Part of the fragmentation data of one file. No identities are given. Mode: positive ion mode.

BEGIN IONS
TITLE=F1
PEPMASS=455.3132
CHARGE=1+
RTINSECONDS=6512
77.000 11
89.058 9
166.996 10
187.036 10
217.797 11
254.115 11
265.099 8
291.783 11
297.128 8
319.796 14
380.782 8
409.787 12
410.783 8
455.314 100
END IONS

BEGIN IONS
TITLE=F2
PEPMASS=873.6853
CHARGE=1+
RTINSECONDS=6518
74.097 21
90.974 9
100.113 9
226.950 5
441.290 4
547.453 5
578.519 4
601.501 3
602.516 5
713.370 4
783.074 5
805.541 17
806.558 11
873.685 100
END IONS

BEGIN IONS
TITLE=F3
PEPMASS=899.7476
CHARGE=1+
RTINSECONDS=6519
83.082 4
100.113 22
101.115 4
206.161 2
361.270 2
587.493 3
602.482 2
698.543 3
726.533 4
771.625 2
831.591 2
832.575 8
883.471 2
899.744 100
END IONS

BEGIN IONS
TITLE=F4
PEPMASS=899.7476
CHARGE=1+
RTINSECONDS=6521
100.112 26
114.124 3
158.966 3
349.190 5
375.939 3
518.981 3
588.506 3
642.518 3
714.592 4
753.742 4
876.731 3
883.757 4
884.068 5
899.744 100
END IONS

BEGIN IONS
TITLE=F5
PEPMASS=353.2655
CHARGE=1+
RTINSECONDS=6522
73.038 100
73.085 45
82.073 40
101.059 54
149.023 28
181.081 62
188.921 20
195.057 16
200.037 48
229.197 31
235.130 18
263.076 18
308.266 27
321.236 50
END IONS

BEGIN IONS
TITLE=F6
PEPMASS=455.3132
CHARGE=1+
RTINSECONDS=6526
90.977 17
166.049 12
246.802 7
265.232 7
289.790 6
295.144 9
313.207 7
315.143 7
318.786 14
319.789 11
363.779 7
364.788 12
380.786 10
455.313 100
END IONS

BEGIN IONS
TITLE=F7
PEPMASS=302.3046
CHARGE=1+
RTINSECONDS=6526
82.981 6
88.078 16
106.085 15
162.880 6
165.871 5
166.874 7
188.920 7
196.880 9
199.865 6
210.889 7
227.907 4
258.277 6
284.291 5
302.304 100
END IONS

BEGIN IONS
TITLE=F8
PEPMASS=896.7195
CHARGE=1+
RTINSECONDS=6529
57.069 58
74.096 100
109.074 26
226.951 68
324.994 46
367.325 24
577.512 21
615.494 43
624.865 50
640.498 41
692.821 67
828.463 19
828.549 30
828.849 31
END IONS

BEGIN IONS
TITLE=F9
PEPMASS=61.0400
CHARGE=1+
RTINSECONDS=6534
43.018 15
43.028 5
44.014 100
44.051 21
45.057 12
61.039 6
END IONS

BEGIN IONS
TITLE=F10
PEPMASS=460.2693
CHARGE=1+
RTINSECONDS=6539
46.065 100
119.084 13
133.083 8
135.081 23
191.103 5
192.980 8
246.942 5
281.136 5
340.200 10
367.798 7
407.228 5
413.840 6
427.823 5
428.362 11
END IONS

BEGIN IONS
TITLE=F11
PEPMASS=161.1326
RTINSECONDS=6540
44.050 18
46.064 5
52.941 14
57.935 6
58.063 3
59.931 100
72.081 40
96.938 4
97.935 16
98.935 5
100.957 58
118.123 17
161.132 4
END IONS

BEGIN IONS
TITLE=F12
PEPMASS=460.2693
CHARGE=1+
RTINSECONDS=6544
46.066 100
55.018 8
90.976 8
119.086 64
120.087 7
129.054 9
135.079 15
185.886 6
250.103 8
293.842 7
378.999 6
383.827 5
427.827 12
428.821 5
END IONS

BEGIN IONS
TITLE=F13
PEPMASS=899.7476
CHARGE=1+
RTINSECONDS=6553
74.095 1
100.111 5
102.110 2
197.086 1
226.952 4
261.219 3
615.493 2
643.401 2
728.865 1
772.497 2
831.561 2
832.581 2
879.102 1
899.744 100
END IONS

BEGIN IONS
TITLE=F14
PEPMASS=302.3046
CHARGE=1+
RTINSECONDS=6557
42.034 14
51.940 13
85.102 12
106.084 6
162.872 16
165.873 10
165.986 10
185.891 12
196.877 8
219.174 16
240.869 19
246.091 6
284.295 11
302.305 100
END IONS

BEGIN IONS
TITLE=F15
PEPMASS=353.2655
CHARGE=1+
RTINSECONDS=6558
71.083 34
72.079 11
73.041 27
90.976 26
123.039 16
224.169 13
235.159 3
240.050 11
249.142 22
309.269 4
310.149 40
321.204 16
350.888 21
353.261 100
END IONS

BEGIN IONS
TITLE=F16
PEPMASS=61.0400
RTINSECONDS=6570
43.031 17
44.014 100
44.038 3
45.055 34
END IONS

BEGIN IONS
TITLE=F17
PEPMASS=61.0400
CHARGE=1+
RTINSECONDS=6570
44.014 100
44.050 50
45.046 55
61.039 41
END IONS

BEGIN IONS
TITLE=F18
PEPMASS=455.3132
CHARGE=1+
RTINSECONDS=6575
90.976 13
187.038 8
188.039 14
189.040 9
274.792 8
293.090 8
308.797 8
318.796 11
320.788 9
364.789 12
381.789 12
409.791 8
437.200 8
455.310 100
END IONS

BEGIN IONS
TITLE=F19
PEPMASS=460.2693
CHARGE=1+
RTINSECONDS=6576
46.066 100
47.063 4
60.080 5
90.976 4
119.086 35
135.081 4
145.098 3
246.940 5
262.818 3
305.836 5
353.822 4
367.806 6
383.867 3
427.815 4
END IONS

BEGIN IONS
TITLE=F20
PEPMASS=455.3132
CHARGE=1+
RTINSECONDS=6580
64.976 7
71.085 15
102.124 15
233.115 14
274.794 10
319.793 11
373.006 10
381.781 7
409.785 24
410.794 16
414.001 6
423.834 7
437.128 8
455.313 100
END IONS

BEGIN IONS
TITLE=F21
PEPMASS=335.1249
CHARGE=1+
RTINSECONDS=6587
46.064 20
55.055 58
56.048 5
90.977 100
163.138 19
220.092 13
228.910 22
233.149 39
245.214 8
257.994 21
276.141 6
291.118 26
307.156 20
307.789 10
END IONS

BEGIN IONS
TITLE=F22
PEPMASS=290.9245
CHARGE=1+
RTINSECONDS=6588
46.067 18
56.049 27
58.064 26
74.060 19
82.958 33
112.968 82
152.871 18
154.887 28
168.867 100
182.879 18
184.897 27
198.877 22
228.887 25
242.248 81
END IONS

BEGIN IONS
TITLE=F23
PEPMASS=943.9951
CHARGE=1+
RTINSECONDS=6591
46.065 26
109.099 11
118.059 14
216.920 9
218.920 8
226.948 16
339.193 8
521.180 9
671.710 8
739.832 12
783.388 18
854.926 15
909.637 11
943.987 100
END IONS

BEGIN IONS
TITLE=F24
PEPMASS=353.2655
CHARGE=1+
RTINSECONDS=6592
72.081 99
90.975 59
134.101 100
154.043 20
176.918 25
201.790 21
207.021 25
216.859 35
218.998 25
223.015 28
263.838 26
309.279 36
317.250 35
336.328 21
END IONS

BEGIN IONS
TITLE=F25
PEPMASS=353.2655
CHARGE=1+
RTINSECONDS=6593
72.083 66
73.040 24
80.947 100
81.068 23
90.090 29
90.978 56
183.063 55
195.886 33
217.075 64
219.132 24
295.087 29
310.335 25
319.185 39
353.270 91
END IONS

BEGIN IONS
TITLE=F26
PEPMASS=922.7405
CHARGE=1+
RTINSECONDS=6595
46.065 5
74.094 4
93.014 4
105.069 4
189.123 3
269.228 3
320.223 4
371.946 3
640.501 3
646.492 3
833.596 3
855.789 3
889.165 4
922.733 100
END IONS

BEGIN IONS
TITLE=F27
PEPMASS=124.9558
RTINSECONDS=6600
43.018 35
53.038 60
55.017 21
65.040 41
67.936 54
83.929 68
96.076 100
END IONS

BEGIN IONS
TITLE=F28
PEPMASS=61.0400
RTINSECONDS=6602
44.014 100
44.050 12
45.058 19
END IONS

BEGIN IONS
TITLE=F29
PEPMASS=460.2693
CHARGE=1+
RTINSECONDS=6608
43.020 7
46.066 100
64.976 9
111.045 7
119.085 20
147.066 8
149.022 11
155.072 11
165.919 9
204.110 8
363.797 8
385.146 7
415.213 7
427.816 15
END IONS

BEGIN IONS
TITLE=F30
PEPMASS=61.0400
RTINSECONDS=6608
44.014 100
44.052 35
44.327 3
END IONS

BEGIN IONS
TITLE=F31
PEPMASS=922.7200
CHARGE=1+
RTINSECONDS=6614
46.065 100
60.079 49
74.095 48
135.120 23
175.983 27
226.909 25
236.956 22
446.895 36
577.518 22
582.869 39
700.723 25
789.988 41
848.670 24
877.712 32
END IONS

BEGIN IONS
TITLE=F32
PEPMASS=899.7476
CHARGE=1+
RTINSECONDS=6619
74.097 100
75.100 9
100.111 8
104.106 6
378.244 10
588.460 4
619.451 7
627.863 6
685.625 12
752.510 5
768.691 4
829.672 8
831.551 8
831.629 4
END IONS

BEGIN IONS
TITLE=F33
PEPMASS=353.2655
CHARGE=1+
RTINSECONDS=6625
43.056 28
73.039 84
79.055 21
80.948 37
90.090 31
90.976 57
93.071 48
158.964 100
239.098 26
308.266 25
321.127 17
321.193 18
321.909 50
353.265 88
END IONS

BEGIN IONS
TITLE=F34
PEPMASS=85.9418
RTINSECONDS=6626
41.039 99
44.050 19
55.933 10
57.942 100
58.066 66
69.070 49
END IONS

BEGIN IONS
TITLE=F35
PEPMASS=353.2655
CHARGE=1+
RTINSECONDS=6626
95.085 58
97.104 41
158.961 48
171.005 49
179.105 27
231.854 25
276.810 34
277.191 12
293.101 11
308.302 22
312.171 20
321.158 67
321.183 64
353.264 100
END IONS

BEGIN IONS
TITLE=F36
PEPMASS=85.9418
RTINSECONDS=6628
40.969 12
41.039 100
43.040 9
44.013 35
44.050 35
57.934 58
64.982 41
69.035 27
END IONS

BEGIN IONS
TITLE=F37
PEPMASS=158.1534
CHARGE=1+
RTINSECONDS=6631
41.040 32
44.051 22
46.029 23
52.948 23
53.948 10
57.935 100
60.932 22
70.957 11
96.938 84
97.938 21
98.093 9
98.961 78
101.931 9
158.155 10
END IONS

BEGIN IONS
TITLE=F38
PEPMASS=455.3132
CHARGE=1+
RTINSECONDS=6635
90.973 7
93.068 4
170.941 12
177.165 8
261.185 4
275.795 11
289.780 9
315.149 8
318.793 11
319.788 5
321.800 3
381.781 4
387.812 4
455.313 100
END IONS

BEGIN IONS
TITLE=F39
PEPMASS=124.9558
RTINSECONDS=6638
76.997 8
78.044 18
80.048 50
81.051 38
83.926 12
98.959 100
98.996 4
108.045 37
END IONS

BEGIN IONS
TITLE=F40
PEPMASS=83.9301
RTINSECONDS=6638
41.040 14
42.034 10
42.046 20
51.940 63
53.037 13
55.055 100
56.049 41
56.057 68
END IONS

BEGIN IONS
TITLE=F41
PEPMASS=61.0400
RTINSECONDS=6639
44.014 100
44.031 15
44.048 26
45.053 32
46.059 30
61.040 31
END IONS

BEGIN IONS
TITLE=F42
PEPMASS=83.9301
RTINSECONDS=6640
41.038 27
42.035 94
51.942 14
55.055 100
68.047 29
82.063 71
END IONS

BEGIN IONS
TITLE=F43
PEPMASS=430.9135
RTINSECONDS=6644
71.048 14
85.102 33
90.977 100
97.101 19
99.118 8
109.100 7
158.962 70
159.967 11
165.092 14
166.092 15
167.071 51
191.107 15
226.950 52
323.846 6
END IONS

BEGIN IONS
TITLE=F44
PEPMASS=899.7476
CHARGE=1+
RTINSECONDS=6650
67.055 53
74.096 88
100.107 44
101.116 63
226.945 100
299.133 50
502.763 33
575.502 50
600.439 74
621.462 80
623.480 36
625.513 53
764.824 38
775.070 72
END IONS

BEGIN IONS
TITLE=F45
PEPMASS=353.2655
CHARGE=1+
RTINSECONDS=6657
90.976 28
99.042 31
146.908 15
177.160 26
177.188 3
273.086 30
278.926 3
290.870 31
290.997 10
291.184 11
308.261 13
335.251 15
337.208 5
353.260 100
END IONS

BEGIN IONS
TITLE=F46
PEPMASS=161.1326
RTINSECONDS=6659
44.050 35
52.940 20
52.946 22
57.934 11
59.930 100
70.064 9
72.081 74
74.098 23
96.937 21
97.937 51
100.111 40
100.956 60
118.123 20
143.119 16
END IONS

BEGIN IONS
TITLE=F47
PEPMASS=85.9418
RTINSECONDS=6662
40.970 39
44.015 39
44.051 15
56.936 34
57.936 93
58.064 12
68.942 14
69.070 100
END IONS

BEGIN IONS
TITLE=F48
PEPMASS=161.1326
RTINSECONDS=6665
44.051 21
45.034 30
52.939 12
53.948 9
56.943 15
57.934 5
59.931 100
72.080 13
97.937 8
98.937 6
100.111 5
100.956 56
114.958 7
127.947 8
END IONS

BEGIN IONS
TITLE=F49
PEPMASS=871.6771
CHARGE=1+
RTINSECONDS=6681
46.066 11
119.959 5
200.945 5
293.208 5
442.304 4
453.326 7
591.586 6
595.468 9
669.105 5
745.476 5
804.550 23
806.404 5
837.277 10
871.671 100
END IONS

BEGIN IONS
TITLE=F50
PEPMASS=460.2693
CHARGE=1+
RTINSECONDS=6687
46.066 100
57.069 4
87.043 11
119.086 34
135.081 8
145.960 13
158.961 8
293.794 5
383.829 5
385.832 9
385.879 5
427.821 14
428.362 20
428.821 5
END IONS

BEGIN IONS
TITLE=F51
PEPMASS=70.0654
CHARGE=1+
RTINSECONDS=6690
43.056 47
54.034 81
54.074 3
68.049 47
70.064 100
END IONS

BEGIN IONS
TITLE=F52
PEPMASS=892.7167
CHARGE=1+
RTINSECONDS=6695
83.086 5
225.159 5
243.209 5
313.273 4
317.205 5
318.210 7
571.473 5
573.490 12
595.470 4
597.480 4
599.507 6
621.488 5
875.716 8
892.709 100
END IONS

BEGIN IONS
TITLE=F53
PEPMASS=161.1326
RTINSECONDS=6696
44.050 17
51.941 11
52.947 8
54.945 7
57.058 9
59.930 100
72.080 12
96.936 8
96.961 4
100.113 10
100.957 67
115.092 4
END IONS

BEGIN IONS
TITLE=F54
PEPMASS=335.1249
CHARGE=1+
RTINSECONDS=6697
90.977 89
91.980 52
113.061 15
141.988 39
194.891 37
201.002 100
201.045 7
259.004 35
267.109 24
303.224 17
307.253 55
329.405 3
END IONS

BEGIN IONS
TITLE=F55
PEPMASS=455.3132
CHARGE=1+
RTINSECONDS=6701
46.064 9
100.110 12
158.952 7
187.033 7
188.033 6
189.038 17
264.857 8
274.802 6
309.159 7
362.898 10
363.791 5
364.786 14
437.195 10
455.313 100
END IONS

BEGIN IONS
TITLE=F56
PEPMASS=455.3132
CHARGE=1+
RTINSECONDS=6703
64.978 24
67.016 17
90.975 10
188.037 10
199.894 6
285.033 8
290.792 9
318.789 12
319.049 5
319.792 33
320.805 17
392.758 6
410.792 6
455.312 100
END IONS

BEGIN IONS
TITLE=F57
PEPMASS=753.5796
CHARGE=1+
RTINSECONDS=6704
46.065 14
189.056 11
208.869 11
226.951 25
325.212 17
413.873 17
549.855 9
667.786 10
693.425 7
693.507 8
693.560 100
694.562 61
694.634 11
753.568 97
END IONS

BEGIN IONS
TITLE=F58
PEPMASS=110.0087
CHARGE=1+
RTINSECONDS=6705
56.049 21
65.038 29
68.059 96
68.091 6
68.939 21
68.982 100
69.932 8
95.037 16
98.102 5
END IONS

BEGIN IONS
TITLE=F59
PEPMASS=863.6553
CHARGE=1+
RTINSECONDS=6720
101.112 9
133.085 10
226.953 4
241.099 4
277.133 6
380.948 6
446.889 9
508.278 4
524.843 4
585.664 5
590.851 5
764.182 3
795.636 6
863.651 100
END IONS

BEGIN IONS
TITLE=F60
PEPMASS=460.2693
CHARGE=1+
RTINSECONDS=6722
46.066 100
69.032 8
75.042 6
80.947 6
90.977 24
100.111 11
119.085 37
315.147 8
353.829 12
367.798 10
384.875 7
397.813 9
427.824 11
428.367 6
END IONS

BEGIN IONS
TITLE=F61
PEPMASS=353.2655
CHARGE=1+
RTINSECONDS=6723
64.980 29
72.080 87
80.951 19
90.091 100
111.115 51
137.053 56
141.071 90
210.902 17
221.971 22
240.795 34
265.142 28
278.018 26
321.127 36
353.265 53
END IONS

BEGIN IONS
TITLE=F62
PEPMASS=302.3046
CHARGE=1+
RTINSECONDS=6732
70.066 8
83.019 9
88.075 15
90.093 8
136.118 8
156.985 10
160.882 6
165.869 28
196.882 18
210.889 6
231.977 7
284.296 7
285.187 9
302.306 100
END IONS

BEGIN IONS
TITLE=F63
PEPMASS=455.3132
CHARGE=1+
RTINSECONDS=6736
64.978 6
76.997 5
155.004 12
189.036 10
215.788 6
318.794 5
319.053 4
363.781 15
364.788 10
409.725 4
409.781 8
410.789 5
437.183 4
455.314 100
END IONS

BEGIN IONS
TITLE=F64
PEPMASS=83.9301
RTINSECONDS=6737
41.039 90
42.034 21
51.941 72
55.055 100
55.944 14
56.058 4
68.051 17
83.931 40
END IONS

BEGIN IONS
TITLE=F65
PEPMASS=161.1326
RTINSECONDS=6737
44.050 10
45.034 19
52.947 7
59.931 100
72.081 13
82.947 9
82.959 5
89.072 3
97.932 3
98.940 27
100.112 31
100.957 36
115.090 6
118.121 13
END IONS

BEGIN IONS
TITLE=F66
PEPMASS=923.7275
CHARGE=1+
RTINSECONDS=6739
74.096 5
102.125 4
447.116 5
564.971 2
604.532 4
615.529 5
641.499 8
650.876 4
668.552 4
675.992 2
790.987 6
800.261 1
846.697 1
923.725 100
END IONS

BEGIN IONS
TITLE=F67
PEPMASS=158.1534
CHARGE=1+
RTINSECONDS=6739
46.029 35
52.948 43
53.949 10
57.069 9
57.936 100
69.949 8
84.928 10
84.945 9
94.943 38
96.938 49
97.937 12
97.957 9
98.962 98
109.931 12
END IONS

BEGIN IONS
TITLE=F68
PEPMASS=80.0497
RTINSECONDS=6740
52.026 17
53.038 12
53.070 1
78.041 12
80.049 100
END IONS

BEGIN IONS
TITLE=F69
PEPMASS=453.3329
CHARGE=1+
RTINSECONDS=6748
100.113 7
127.863 13
187.035 88
272.795 9
273.791 28
318.791 100
319.800 12
363.785 20
374.690 8
379.777 18
385.198 10
408.785 37
408.818 10
453.333 19
END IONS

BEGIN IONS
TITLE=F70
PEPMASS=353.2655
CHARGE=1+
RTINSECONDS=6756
72.080 100
73.039 88
73.084 28
81.070 15
165.037 11
218.813 18
221.131 29
221.158 9
223.094 34
253.888 20
285.809 17
308.259 15
311.124 12
353.266 41
END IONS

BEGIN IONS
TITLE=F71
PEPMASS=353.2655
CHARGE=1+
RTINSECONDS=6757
61.030 75
72.080 70
90.089 80
137.093 40
138.136 47
140.115 100
181.078 51
235.127 35
240.918 41
251.125 55
272.884 61
279.295 37
321.224 73
353.267 57
END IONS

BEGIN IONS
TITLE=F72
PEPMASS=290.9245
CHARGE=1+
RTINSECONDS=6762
58.066 53
74.061 42
82.958 32
88.076 37
112.969 100
114.985 75
122.080 20
168.867 56
170.881 22
182.883 32
184.898 37
194.877 22
198.873 19
242.246 51
END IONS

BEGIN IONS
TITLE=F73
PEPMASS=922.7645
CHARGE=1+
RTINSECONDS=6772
46.041 4
46.066 14
47.067 3
72.080 2
93.069 4
121.048 6
229.920 6
303.231 4
429.378 5
640.491 5
641.494 2
645.440 4
871.571 4
922.752 100
END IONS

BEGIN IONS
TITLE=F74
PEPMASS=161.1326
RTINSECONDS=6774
44.050 22
45.034 12
52.940 11
59.930 100
68.935 6
71.954 10
72.080 8
83.928 8
83.952 8
97.938 11
100.111 35
100.957 59
101.959 16
118.122 7
END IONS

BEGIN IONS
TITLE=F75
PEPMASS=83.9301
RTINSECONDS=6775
41.040 58
51.941 100
55.056 89
55.945 72
56.058 100
END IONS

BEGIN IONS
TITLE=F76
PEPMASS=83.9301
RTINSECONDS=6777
42.035 96
43.038 12
51.940 100
53.039 58
53.066 3
54.939 38
55.055 20
55.944 16
56.052 54
67.060 3
67.937 15
83.930 26
END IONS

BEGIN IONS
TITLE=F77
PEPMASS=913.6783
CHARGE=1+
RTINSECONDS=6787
100.113 6
123.118 4
199.108 7
540.887 8
575.476 12
599.478 3
601.510 35
602.521 55
603.526 10
605.838 4
614.492 9
615.509 5
896.740 15
913.672 100
END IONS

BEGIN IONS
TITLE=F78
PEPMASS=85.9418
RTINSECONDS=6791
41.039 100
44.012 22
44.050 6
57.059 23
57.942 21
69.066 12
71.071 19
END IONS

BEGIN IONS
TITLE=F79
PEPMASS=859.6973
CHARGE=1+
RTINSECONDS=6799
60.082 60
100.112 52
175.144 46
200.117 39
226.950 36
242.924 100
328.164 40
406.836 24
441.306 70
531.429 36
687.392 27
721.410 31
836.411 27
859.684 28
END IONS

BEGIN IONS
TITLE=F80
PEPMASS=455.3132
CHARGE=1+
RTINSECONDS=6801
87.043 5
123.082 6
187.036 14
188.038 7
189.037 11
237.161 8
239.002 9
316.795 10
318.791 14
335.736 4
364.790 5
379.226 11
408.740 8
455.313 100
END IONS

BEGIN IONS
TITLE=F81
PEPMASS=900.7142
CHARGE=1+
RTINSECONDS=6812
74.097 4
100.112 88
366.080 3
424.895 4
550.836 3
596.475 5
609.877 4
739.616 3
819.367 4
832.041 8
832.581 15
833.230 4
833.586 9
900.713 100
END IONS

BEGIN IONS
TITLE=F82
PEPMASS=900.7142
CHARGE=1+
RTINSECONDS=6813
71.083 2
100.112 75
529.866 3
589.511 7
601.507 5
623.487 3
748.635 6
773.504 4
774.500 2
832.587 20
833.604 2
837.450 4
867.088 3
900.709 100
END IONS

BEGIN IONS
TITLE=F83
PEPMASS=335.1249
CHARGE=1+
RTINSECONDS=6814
90.978 74
129.880 24
163.076 67
196.899 74
219.137 16
223.025 70
228.909 100
229.802 16
246.991 10
258.909 25
258.932 6
317.201 21
END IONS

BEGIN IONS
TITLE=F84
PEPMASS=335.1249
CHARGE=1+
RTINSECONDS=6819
90.980 16
147.116 31
216.851 8
228.804 5
304.802 18
305.056 16
331.124 5
335.124 100
END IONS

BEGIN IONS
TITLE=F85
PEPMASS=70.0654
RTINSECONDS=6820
43.033 6
55.040 20
55.934 16
70.065 100
END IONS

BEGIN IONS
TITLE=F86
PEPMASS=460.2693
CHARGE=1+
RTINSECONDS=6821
46.066 100
64.978 6
119.084 33
177.162 6
215.129 6
281.140 7
339.873 7
352.750 6
353.821 8
354.811 11
383.856 7
415.204 8
427.819 12
428.360 12
END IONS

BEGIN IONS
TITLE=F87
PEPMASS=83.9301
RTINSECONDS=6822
41.041 25
51.941 84
54.938 18
55.055 100
55.945 9
56.056 45
69.058 29
END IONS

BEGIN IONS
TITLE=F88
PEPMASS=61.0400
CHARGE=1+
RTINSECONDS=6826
41.353 4
44.014 100
44.050 19
45.053 39
46.061 42
END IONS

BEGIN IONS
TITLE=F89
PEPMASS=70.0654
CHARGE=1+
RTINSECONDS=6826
42.033 11
44.049 37
55.041 39
55.064 2
70.064 100
END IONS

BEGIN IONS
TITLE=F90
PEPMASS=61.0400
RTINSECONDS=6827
43.030 12
44.014 100
44.051 13
45.053 23
END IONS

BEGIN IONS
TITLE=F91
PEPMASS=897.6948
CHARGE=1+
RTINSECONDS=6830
46.066 49
158.964 2
226.945 4
249.166 4
254.219 2
319.217 3
351.216 2
419.259 2
599.491 2
645.490 3
829.544 2
830.550 4
865.587 2
897.697 100
END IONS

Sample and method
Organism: Homo sapiens
Instrument: 6545 Q-TOF LC/MS
Study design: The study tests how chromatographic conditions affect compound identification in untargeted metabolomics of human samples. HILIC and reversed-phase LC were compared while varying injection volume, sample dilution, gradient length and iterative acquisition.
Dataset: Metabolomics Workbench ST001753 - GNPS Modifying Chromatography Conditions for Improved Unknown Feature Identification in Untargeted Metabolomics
